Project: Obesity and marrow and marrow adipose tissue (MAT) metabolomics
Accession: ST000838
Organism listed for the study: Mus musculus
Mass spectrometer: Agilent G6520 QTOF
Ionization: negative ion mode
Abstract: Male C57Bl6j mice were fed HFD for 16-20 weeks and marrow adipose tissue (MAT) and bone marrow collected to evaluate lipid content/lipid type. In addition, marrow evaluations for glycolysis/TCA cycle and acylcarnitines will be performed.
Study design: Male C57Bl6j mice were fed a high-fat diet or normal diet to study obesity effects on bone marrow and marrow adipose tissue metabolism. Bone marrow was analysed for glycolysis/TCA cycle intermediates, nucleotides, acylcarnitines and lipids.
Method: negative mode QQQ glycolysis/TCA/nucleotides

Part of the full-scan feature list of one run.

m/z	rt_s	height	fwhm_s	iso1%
180.992	307	1.0e3	27	-
503.280	307	7.4e2	11	-
198.957	308	9.4e2	131	-
318.066	308	7.4e2	11	-
331.102	309	9.6e2	28	-
119.021	310	1.5e3	107	-
212.931	310	9.6e2	17	-
259.924	313	8.1e2	26	-
259.124	314	1.3e3	7	-
250.984	314	1.1e3	14	-
622.324	314	1.1e3	12	-
330.973	318	1.1e3	8	-
372.140	318	9.7e2	35	-
489.278	319	8.1e2	39	-
503.276	319	7.6e2	58	-
280.987	320	9.9e2	42	-
350.865	322	1.1e3	81	-
275.112	322	1.1e3	8	-
257.929	323	1.0e3	25	-
101.062	323	8.7e2	11	-
230.989	324	1.2e3	69	-
326.024	324	8.4e2	16	-
247.116	325	1.6e3	10	-
143.073	325	1.5e3	11	-
337.903	326	9.1e2	43	-
285.104	327	1.5e3	111	-
59.015	327	1.3e3	5	-
180.996	327	9.7e2	15	-
327.019	328	1.5e3	8	-
111.009	329	1.5e3	10	-
461.276	329	8.5e2	27	-
212.934	329	8.4e2	8	-
195.038	329	8.0e2	14	-
250.041	330	1.3e3	40	-
215.094	330	8.6e2	6	-
177.044	332	1.6e3	89	-
346.920	332	8.0e2	7	-
180.992	333	1.2e3	89	-
276.053	333	9.0e2	15	-
299.204	334	7.4e2	35	-
